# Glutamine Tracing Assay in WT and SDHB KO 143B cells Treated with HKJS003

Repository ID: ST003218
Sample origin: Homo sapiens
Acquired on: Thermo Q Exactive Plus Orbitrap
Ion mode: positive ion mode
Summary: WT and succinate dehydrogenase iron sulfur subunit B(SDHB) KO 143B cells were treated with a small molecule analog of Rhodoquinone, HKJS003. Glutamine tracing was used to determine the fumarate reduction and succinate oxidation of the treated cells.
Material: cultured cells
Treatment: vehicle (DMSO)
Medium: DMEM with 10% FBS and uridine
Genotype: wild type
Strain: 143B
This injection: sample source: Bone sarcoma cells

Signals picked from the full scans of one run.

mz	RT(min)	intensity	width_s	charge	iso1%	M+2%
120.066	12.70	4.8e4	17	-	-	-
122.060	12.70	4.5e4	33	-	-	-
119.085	12.72	7.1e4	22	-	-	-
236.957	12.72	6.8e4	108	-	-	-
108.057	12.72	5.4e4	16	-	-	-
206.118	12.72	4.6e4	19	-	-	-
158.158	12.72	4.3e4	35	-	-	-
94.066	12.75	3.0e5	35	-	-	-
130.154	12.75	9.2e4	36	-	-	-
133.076	12.75	9.0e4	30	-	-	-
145.142	12.75	5.2e4	117	-	-	-
106.087	12.75	4.4e4	27	-	-	-
105.070	12.75	4.3e4	135	-	-	-
144.066	12.75	3.9e4	19	-	-	-
196.133	12.75	3.9e4	24	-	-	-
205.004	12.75	3.6e4	14	-	-	-
93.057	12.77	8.4e4	24	-	-	-
612.183	12.77	4.8e4	45	-	-	-
255.232	12.77	4.7e4	59	-	-	-
198.149	12.77	4.5e4	16	-	-	-
180.904	12.77	4.3e4	17	-	-	-
158.081	12.77	4.3e4	9	-	-	-
214.180	12.77	3.2e4	9	-	-	-
175.110	12.80	1.7e5	16	-	-	-
124.059	12.80	5.5e4	85	-	-	-
160.097	12.80	4.3e4	81	-	-	-
178.159	12.82	5.4e4	208	-	-	-
117.111	12.82	4.0e4	16	-	-	-
283.227	12.82	3.6e4	10	-	-	-
151.035	12.84	3.2e5	146	-	-	-
119.061	12.84	4.2e4	13	-	-	-
109.065	12.84	4.2e4	19	-	-	-
213.075	12.87	6.9e4	20	-	-	-
175.129	12.87	6.7e4	23	-	-	-
175.108	12.87	4.9e4	22	-	-	-
84.064	12.87	4.0e4	9	-	-	-
317.060	12.89	8.9e4	20	-	-	-
295.078	12.89	5.7e4	22	-	-	-
215.158	12.89	5.6e4	27	-	-	-
436.342	12.89	4.5e4	26	-	-	-
